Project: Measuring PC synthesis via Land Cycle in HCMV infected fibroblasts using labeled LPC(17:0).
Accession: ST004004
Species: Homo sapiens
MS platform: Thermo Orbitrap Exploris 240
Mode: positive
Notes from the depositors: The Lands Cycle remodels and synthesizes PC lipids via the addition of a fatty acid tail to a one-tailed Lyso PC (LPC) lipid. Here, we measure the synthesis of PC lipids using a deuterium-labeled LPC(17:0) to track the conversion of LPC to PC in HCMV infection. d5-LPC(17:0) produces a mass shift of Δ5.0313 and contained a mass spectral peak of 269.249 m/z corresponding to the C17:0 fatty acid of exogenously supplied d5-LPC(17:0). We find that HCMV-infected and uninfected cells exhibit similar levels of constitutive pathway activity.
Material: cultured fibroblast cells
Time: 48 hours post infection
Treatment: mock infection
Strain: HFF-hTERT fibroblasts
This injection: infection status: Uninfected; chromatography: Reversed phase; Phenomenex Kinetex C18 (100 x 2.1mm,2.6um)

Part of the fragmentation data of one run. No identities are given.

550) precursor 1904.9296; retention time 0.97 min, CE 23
strong (>30%): 150.1846 193.8157 200.2181 287.5030 328.3370 603.4112 1204.5342 1227.7003 1412.1992 1559.6311 1869.5635

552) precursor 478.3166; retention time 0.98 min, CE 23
strong (>30%): 59.0625 153.9996 343.6729 458.1819

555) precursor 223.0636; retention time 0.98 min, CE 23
strong (>30%): 223.0639
medium (5-30%): 57.9565 92.0798 176.1046

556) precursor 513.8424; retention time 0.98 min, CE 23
strong (>30%): 87.7591 125.9983 298.8740

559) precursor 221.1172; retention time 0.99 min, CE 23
strong (>30%): 221.1172
medium (5-30%): 90.9765
weak (<5%): 95.0175

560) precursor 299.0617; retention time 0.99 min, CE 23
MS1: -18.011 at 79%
strong (>30%): 59.0356 110.9499 299.0619

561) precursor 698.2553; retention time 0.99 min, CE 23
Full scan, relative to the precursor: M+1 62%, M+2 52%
strong (>30%): 92.6177 104.8178 108.9805 109.9762 545.5796

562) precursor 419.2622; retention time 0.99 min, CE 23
strong (>30%): 57.2163 60.7562 62.1622 67.0183 87.8522 334.8474

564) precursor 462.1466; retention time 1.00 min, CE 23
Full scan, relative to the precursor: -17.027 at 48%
strong (>30%): 55.9455 57.5996 81.3487 85.8379 97.1756 122.5335 132.4885 221.4908 232.8976 236.0909

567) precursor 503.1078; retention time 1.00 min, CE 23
strong (>30%): 281.0520 299.0617 415.0358
medium (5-30%): 82.8922 84.9963 128.9965 149.0454 234.8203

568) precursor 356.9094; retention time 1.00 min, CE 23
strong (>30%): 51.9501 73.0466 161.0639 287.0073

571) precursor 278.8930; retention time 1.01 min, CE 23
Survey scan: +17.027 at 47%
strong (>30%): 67.0230 80.9478 97.9186 151.9935

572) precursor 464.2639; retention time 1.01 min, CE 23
strong (>30%): 119.8544 184.8844 193.0349 454.5062

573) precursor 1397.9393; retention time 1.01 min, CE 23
strong (>30%): 190.0264 254.9104 312.8719 355.7791 541.3933 1218.3279 1349.9908 1368.5579 1389.5374

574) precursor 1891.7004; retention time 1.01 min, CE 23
strong (>30%): 332.9423 401.7193 469.4198 521.1441 583.3307 1116.0642 1276.0844

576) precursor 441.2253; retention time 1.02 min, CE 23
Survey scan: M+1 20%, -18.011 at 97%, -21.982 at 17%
strong (>30%): 441.2247
medium (5-30%): 202.0656 394.1410
weak (<5%): 98.1114 163.1653 234.2518 336.9983

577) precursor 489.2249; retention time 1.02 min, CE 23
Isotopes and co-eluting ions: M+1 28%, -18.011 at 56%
strong (>30%): 489.2255
medium (5-30%): 69.0605 72.9885 73.0729 202.0653 409.7610

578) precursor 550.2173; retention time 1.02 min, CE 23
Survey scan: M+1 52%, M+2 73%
strong (>30%): 128.2012 129.4792 187.7242 201.2398 221.5087 226.0910 296.4142 512.3677

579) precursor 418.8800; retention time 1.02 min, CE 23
strong (>30%): 66.0059 229.0867 309.3306 386.9512 395.9606

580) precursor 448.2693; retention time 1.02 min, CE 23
strong (>30%): 62.1877 63.6462 66.1927 70.4419 79.3452 84.7100 102.2949 110.0870 176.7507 202.3853 217.2465 229.6349

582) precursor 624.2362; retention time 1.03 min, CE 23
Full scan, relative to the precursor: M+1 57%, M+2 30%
strong (>30%): 113.8894 164.1454 238.8418 239.0947 295.1038 532.4446

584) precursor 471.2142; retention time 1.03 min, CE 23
strong (>30%): 471.2133
medium (5-30%): 105.1259 118.8960 284.6866

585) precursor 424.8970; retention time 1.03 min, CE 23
strong (>30%): 63.9435 136.9239

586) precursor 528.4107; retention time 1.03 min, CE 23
strong (>30%): 70.6354 70.8493 82.7944 86.1265 86.9401 88.5369 89.5426

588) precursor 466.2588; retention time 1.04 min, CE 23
strong (>30%): 83.0324 83.0789 84.9511 91.1171 231.8631 389.1315

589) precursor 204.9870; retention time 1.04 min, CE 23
strong (>30%): 204.9871
medium (5-30%): 102.8883 145.0506 168.1462

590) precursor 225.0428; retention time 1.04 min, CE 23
strong (>30%): 225.0429
medium (5-30%): 55.9776 63.0497 65.0405

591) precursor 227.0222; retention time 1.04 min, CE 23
strong (>30%): 52.2415 56.6675 56.7871 61.8054 69.2155 75.7712 139.7168 178.9593 187.0785

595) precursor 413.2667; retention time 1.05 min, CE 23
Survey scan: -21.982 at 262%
strong (>30%): 413.2655
medium (5-30%): 333.7348 396.1180

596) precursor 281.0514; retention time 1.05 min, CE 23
strong (>30%): 56.2969 63.4707 87.3384 127.6751 143.3417 172.5795 179.1276 180.4009 197.2735 223.0827 262.6146 281.0498
